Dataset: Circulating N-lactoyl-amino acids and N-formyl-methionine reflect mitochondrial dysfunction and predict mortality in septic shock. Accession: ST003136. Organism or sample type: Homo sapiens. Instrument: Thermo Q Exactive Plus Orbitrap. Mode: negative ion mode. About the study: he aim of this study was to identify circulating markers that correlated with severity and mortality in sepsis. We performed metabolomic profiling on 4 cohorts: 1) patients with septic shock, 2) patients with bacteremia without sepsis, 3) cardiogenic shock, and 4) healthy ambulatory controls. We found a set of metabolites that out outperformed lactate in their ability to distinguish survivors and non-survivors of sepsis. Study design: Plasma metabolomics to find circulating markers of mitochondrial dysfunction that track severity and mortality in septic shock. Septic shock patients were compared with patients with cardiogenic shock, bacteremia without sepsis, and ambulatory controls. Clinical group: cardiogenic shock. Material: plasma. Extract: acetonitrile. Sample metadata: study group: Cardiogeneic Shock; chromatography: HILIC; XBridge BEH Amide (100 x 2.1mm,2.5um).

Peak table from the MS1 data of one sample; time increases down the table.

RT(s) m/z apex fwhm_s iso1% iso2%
924 126.905 2.1e5 29 - -
924 143.108 2.1e5 38 9 -
924 84.009 1.5e5 16 - -
924 95.981 1.4e5 38 - -
924 239.060 1.1e5 33 - -
924 126.017 1.1e5 71 - -
924 191.108 8.9e4 17 - -
924 122.025 8.2e4 4 - -
924 135.971 7.8e4 33 - -
924 311.169 7.2e4 19 - -
924 281.249 6.9e4 25 24 -
924 80.012 6.6e4 32 - -
924 129.092 6.5e4 91 - -
924 120.017 5.4e4 43 - -
924 313.079 5.4e4 33 - -
924 74.962 5.1e4 15 - -
924 102.010 5.0e4 17 - -
924 101.981 4.9e4 20 - -
924 92.928 4.6e4 16 - -
924 146.966 4.4e4 12 - -
924 119.947 4.1e4 13 - -
924 339.200 4.0e4 16 - -
924 156.955 3.6e4 24 - -
924 316.880 3.4e4 17 - -
924 173.004 3.4e4 43 - -
924 416.022 3.3e4 25 - -
924 180.992 2.8e4 22 - -
924 347.003 2.7e4 54 - -
924 241.218 2.6e4 26 - -
924 221.053 2.5e4 15 - -
924 297.153 2.4e4 20 - -
